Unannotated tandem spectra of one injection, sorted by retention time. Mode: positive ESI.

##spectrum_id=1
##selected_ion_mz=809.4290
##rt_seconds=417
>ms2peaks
177.1671 22
421.3443 54
423.3601 28
439.3561 100
439.3708 36
441.3748 23
502.2816 15
597.3800 15
598.3885 15
785.8431 19

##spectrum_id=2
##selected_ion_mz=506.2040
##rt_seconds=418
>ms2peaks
83.0857 55
126.0974 70
187.1181 63
371.2251 55
375.0988 66
386.2195 54
394.0487 61
423.3038 65
492.1752 55
506.2097 100

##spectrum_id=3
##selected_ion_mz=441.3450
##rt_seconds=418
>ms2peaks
95.0877 100
109.0997 32
119.0884 67
133.1089 29
135.1174 49
149.1317 29
177.1634 30
203.1856 43
229.1947 30
423.3699 75

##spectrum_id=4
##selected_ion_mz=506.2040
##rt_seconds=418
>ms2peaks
155.1288 65
167.1158 52
182.0831 61
183.1051 61
219.0376 55
278.1346 69
345.2408 100
426.2629 89
437.0619 75
463.2658 66

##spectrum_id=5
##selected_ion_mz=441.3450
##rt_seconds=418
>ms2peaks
95.0874 71
107.0868 78
109.1029 76
135.1194 57
149.1296 59
161.1355 75
189.1684 60
203.1840 100
229.1979 76
423.3604 57

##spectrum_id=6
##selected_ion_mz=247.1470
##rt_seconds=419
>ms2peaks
105.0715 50
115.0594 94
124.0869 96
124.0951 60
137.0966 56
148.0810 55
173.1341 61
177.0729 45
189.0629 54
233.1205 100

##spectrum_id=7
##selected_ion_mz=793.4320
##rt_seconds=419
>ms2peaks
141.0179 15
141.0319 10
159.0285 11
405.3466 15
405.3634 13
423.3617 100
423.3810 16
424.3600 17
424.3778 21
793.4243 67

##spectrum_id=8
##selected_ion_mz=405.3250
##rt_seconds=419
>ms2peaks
95.0907 47
121.1012 100
135.1169 79
145.1048 52
159.1229 41
161.1315 49
199.1576 65
201.1638 68
253.1962 53
269.2274 46

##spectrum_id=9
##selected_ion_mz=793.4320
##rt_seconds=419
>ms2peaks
85.0356 18
141.0195 52
159.0287 40
177.0412 30
405.3473 40
423.3549 84
423.3748 100
424.3697 45
441.3711 39
772.7204 17

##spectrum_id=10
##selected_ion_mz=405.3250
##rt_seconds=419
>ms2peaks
93.0740 58
121.1034 62
123.1193 59
133.1017 75
159.1232 54
174.0947 46
201.1655 100
213.1694 54
283.2458 55
405.3210 48

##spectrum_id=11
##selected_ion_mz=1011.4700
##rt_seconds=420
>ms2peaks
407.3818 6
553.0919 6
642.3618 5
642.3887 17
673.3928 4
817.4040 4
851.2523 5
904.3233 9
972.4419 4
1011.4548 100

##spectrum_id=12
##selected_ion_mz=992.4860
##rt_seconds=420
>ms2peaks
215.1144 35
219.1740 38
441.3679 30
456.3690 48
504.4042 38
654.3865 44
764.2723 42
823.4396 29
824.4286 43
992.4836 100

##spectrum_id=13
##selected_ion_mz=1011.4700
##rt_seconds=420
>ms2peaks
95.0936 19
490.2916 13
642.3766 100
642.4047 83
643.3907 29
681.4279 23
708.9611 24
757.3145 16
933.4413 13
995.4782 14

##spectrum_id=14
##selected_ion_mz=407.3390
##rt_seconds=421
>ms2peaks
95.0859 49
107.0890 60
109.1034 78
121.1029 58
147.1194 65
173.1367 41
177.1639 56
201.1662 100
203.1817 71
255.2123 43

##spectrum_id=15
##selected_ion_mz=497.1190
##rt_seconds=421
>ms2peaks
156.1456 11
251.0920 13
265.1172 10
370.3573 12
380.1323 12
380.1512 58
398.1604 100
398.1898 15
439.1140 11
456.3878 15

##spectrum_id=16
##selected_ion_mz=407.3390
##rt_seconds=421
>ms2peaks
95.0884 34
109.1022 50
119.0871 43
133.1005 31
145.1015 29
147.1171 48
159.1173 32
201.1640 100
203.1795 37
205.1577 34

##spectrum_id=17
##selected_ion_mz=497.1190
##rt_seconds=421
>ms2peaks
247.0960 23
251.0927 55
254.0910 25
380.1493 82
380.1660 23
398.1513 100
398.1682 53
436.2411 29
462.2300 32
480.2573 27

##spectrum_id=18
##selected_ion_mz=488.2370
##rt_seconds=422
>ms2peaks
149.0278 53
180.1035 28
195.1245 47
205.1578 28
207.0658 100
265.1060 88
303.1185 30
438.2549 30
471.1141 35
471.1947 29

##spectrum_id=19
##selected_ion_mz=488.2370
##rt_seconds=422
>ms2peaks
149.0263 69
169.1005 21
207.0691 100
254.1363 21
265.1075 43
284.1486 19
373.2018 29
389.1248 21
452.2706 27
453.2823 27

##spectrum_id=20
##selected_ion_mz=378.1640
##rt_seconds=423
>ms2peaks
107.0489 10
121.0288 9
135.0817 100
161.0952 4
189.0927 93
190.0950 11
190.1045 5
217.0862 4
217.0963 4
314.1751 6

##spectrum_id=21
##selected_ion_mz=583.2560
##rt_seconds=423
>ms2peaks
133.0849 27
183.0744 47
211.0879 29
364.8531 30
395.1575 29
395.1753 74
409.1704 34
409.1881 100
423.1996 85
452.2070 30

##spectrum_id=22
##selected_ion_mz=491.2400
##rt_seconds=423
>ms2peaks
107.0892 57
109.0714 67
269.1428 67
281.1677 61
356.1978 85
430.1218 100
430.1475 66
432.2398 63
449.2823 66
474.1470 58

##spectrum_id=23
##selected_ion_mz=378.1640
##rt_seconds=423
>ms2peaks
107.0489 5
121.0260 8
135.0820 100
136.0849 8
189.0902 71
189.1004 25
190.0981 5
217.0957 5
235.1003 8
314.1765 8

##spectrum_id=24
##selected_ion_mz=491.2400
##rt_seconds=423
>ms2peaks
97.1063 66
114.0977 87
153.1336 66
199.1461 77
214.0046 90
233.0848 67
333.1653 89
363.1204 78
392.1658 100
474.3173 73

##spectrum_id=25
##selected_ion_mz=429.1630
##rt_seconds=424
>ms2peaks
113.0130 43
118.0901 43
119.0872 50
149.0223 100
207.0627 49
207.0708 51
217.1037 48
217.1191 91
388.1643 50
411.2440 44

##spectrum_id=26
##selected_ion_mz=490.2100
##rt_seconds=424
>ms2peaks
125.0781 57
178.1230 100
231.1119 51
265.1193 51
339.1096 54
364.2078 52
402.2292 62
409.3614 52
429.1232 57
473.1311 65

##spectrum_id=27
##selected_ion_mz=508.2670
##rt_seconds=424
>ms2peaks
99.0835 49
207.0655 58
248.1360 43
278.1831 55
325.2034 44
327.2271 62
381.1453 57
468.2869 100
468.3529 46
490.2323 49

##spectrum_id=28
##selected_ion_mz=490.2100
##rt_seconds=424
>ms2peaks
191.0412 63
198.1429 62
207.1081 100
218.0821 63
247.2558 83
279.2251 85
303.0698 78
363.1349 83
473.2586 84
490.2096 70

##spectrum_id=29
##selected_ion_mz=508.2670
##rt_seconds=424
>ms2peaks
135.0793 33
151.0352 41
207.0643 41
221.0832 38
265.1023 36
265.1164 100
442.2782 43
464.2571 43
490.2253 33
490.2870 78

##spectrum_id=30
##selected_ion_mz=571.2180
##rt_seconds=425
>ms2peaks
281.1148 26
295.1098 24
295.1229 33
299.1134 24
381.1527 100
385.1436 26
399.1604 30
467.1886 64
468.1923 24
485.2028 40

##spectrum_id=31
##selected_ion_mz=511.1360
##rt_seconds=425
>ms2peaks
207.0618 9
207.0710 22
265.1074 86
266.1125 11
417.2009 34
417.7086 45
418.1995 10
481.0882 13
490.2328 62
490.7310 100

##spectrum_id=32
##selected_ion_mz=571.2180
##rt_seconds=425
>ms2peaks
281.1053 35
295.1166 51
299.1136 29
313.1263 48
381.1436 31
381.1591 100
385.1499 34
399.1624 52
467.1990 63
485.2019 42

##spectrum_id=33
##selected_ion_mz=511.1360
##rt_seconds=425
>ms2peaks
207.0681 29
265.1094 100
417.2005 26
417.7066 23
418.2011 13
481.0878 25
490.2308 31
490.7245 28
490.7419 34
491.2326 33

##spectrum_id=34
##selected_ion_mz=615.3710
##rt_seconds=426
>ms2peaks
187.1501 22
189.1672 33
201.1711 17
245.1906 25
403.3360 20
421.3458 100
421.3607 46
422.3552 17
597.3816 30
615.3795 93

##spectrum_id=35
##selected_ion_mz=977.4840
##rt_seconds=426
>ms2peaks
423.3624 7
668.2740 8
728.4187 8
749.2937 23
749.3195 42
749.8111 27
816.4420 24
816.9340 8
816.9645 8
977.4767 100

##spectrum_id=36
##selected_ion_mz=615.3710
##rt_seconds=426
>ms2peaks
163.1452 34
227.1807 31
229.2006 28
255.2068 26
259.2098 25
269.2401 30
403.3340 45
421.3488 61
439.3650 100
597.3755 33

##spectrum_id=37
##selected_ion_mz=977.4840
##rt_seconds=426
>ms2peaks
499.2288 22
661.2874 10
740.3076 11
749.2825 11
749.3118 54
749.8032 26
816.4352 22
816.9483 33
897.4907 23
977.4730 100

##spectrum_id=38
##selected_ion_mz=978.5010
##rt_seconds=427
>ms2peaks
499.2423 9
499.7339 7
661.2944 7
749.3058 28
749.8082 20
750.3023 8
816.4396 12
816.9459 19
897.4733 8
978.4955 100

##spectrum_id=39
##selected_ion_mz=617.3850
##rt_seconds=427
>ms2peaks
109.1028 55
117.0892 33
117.0957 100
141.0171 36
175.1311 35
203.1795 56
203.1900 35
215.1834 55
217.1934 66
423.3595 85

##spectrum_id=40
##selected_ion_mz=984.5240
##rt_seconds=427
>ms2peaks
423.3563 1
424.3791 1
465.3506 1
472.7791 1
483.3556 1
501.3695 1
669.6782 1
679.4222 1
720.3825 1
984.5123 100

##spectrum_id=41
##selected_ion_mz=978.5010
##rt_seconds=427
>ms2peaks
441.3726 7
499.2386 13
499.7395 7
749.2963 23
749.7997 11
750.3210 10
816.9366 14
817.4471 12
897.9727 12
978.4930 100

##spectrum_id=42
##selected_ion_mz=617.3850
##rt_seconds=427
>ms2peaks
133.0948 30
175.1324 78
175.1469 43
195.1281 41
205.1574 29
217.1947 44
227.1478 50
405.3536 46
423.3638 81
599.4033 100

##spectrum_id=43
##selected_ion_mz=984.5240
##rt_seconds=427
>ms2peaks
483.3465 5
483.3647 2
501.3544 1
501.3729 2
674.2173 1
737.1066 1
790.5591 1
940.2546 1
949.4698 1
984.5157 100

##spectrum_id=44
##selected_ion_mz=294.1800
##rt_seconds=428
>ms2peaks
107.0884 19
109.0694 16
119.0857 19
129.0757 17
131.0840 17
137.0594 100
137.0672 29
173.1412 13
213.1735 19
250.1606 13

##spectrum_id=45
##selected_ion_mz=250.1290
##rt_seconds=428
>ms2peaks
164.1438 5
194.1971 2
221.1154 6
221.1278 3
222.1321 8
223.1450 5
234.1282 12
235.1357 100
236.1353 6
236.1467 6

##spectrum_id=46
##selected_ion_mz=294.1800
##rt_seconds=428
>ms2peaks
81.0753 25
95.0863 29
122.1085 26
133.0974 34
137.0598 100
143.0928 28
149.0949 28
223.1377 31
250.1656 22
294.1829 23

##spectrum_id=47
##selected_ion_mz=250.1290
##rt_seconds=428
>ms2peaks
93.0717 3
172.0955 3
207.1100 3
220.1115 9
221.1162 6
222.1318 17
223.1345 3
235.1359 100
236.1364 12
236.1455 7

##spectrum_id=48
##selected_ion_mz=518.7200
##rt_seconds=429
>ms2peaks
279.0575 46
349.0080 80
421.0692 100
423.0705 37
423.0895 45
425.1960 38
495.0609 61
497.0885 57
498.2246 56
499.2410 80

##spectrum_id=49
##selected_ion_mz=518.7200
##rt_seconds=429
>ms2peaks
189.1664 50
323.1476 33
349.0119 63
421.0688 100
425.1965 44
495.0627 39
497.0877 64
498.2303 76
498.7267 40
499.2327 73

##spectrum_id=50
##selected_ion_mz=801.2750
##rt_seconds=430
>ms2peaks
281.1006 4
367.1344 5
367.1504 5
413.1378 4
513.8411 4
729.2989 31
730.3140 5
757.2891 100
758.2955 33
801.2737 74

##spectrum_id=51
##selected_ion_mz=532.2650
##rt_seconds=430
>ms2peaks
99.0451 59
162.0742 70
208.1036 47
210.1004 53
236.1414 54
388.2597 47
441.7982 34
481.0886 41
491.2524 100
491.2845 40

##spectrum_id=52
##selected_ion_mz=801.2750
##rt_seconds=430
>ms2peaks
453.1760 6
579.1703 4
729.2902 18
730.3018 3
751.7870 3
757.2909 52
758.2823 9
758.3038 11
780.2513 3
801.2869 100

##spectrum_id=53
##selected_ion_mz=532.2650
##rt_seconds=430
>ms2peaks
99.0467 49
129.0780 44
133.0896 51
185.0992 36
235.2141 37
351.1414 57
411.7183 100
421.0790 86
472.3621 39
491.7441 97

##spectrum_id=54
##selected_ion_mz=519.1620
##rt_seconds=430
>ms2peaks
95.0878 41
216.0741 49
279.0527 64
323.1569 84
403.1068 74
432.2295 42
497.0857 74
499.2341 100
499.7289 47
499.7435 44

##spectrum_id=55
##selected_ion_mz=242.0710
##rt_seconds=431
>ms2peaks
115.0589 16
143.0851 17
180.1201 13
184.1168 18
185.1168 42
186.0354 13
199.1299 13
199.1374 40
201.0673 16
227.0762 100

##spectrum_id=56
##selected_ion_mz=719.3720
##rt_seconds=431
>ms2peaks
302.0786 5
304.1928 6
351.0912 8
487.2606 6
509.1909 7
557.3149 7
601.1348 5
611.3412 5
645.8080 19
719.3817 100

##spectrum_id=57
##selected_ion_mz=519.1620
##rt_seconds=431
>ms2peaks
99.0512 28
197.0432 29
207.0730 32
228.1652 26
294.0783 28
323.1535 100
324.1627 32
345.1368 29
423.0821 33
497.0928 26

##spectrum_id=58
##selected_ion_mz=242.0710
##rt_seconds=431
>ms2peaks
157.1008 29
182.0747 20
185.1210 62
186.0531 19
199.1348 94
199.1511 25
213.0747 51
213.0906 26
227.0747 100
227.0845 52

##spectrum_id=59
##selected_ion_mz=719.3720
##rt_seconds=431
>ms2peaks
137.1367 12
291.2083 13
433.2232 10
461.2187 13
499.1779 10
555.1681 10
631.3572 12
701.3040 12
702.3408 18
719.3792 100

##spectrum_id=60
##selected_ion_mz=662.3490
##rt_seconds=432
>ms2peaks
117.0924 100
175.1353 35
265.1073 46
273.0427 49
368.1714 35
487.2299 39
514.2108 25
538.2948 27
633.8463 37
645.2836 23

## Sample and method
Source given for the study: cover crops
Preparation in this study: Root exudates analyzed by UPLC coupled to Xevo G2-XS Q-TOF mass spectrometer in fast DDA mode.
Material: root exudate
Dataset: CoverCrop RootExudates LCMS/MS DDA
Keywords: cover crops
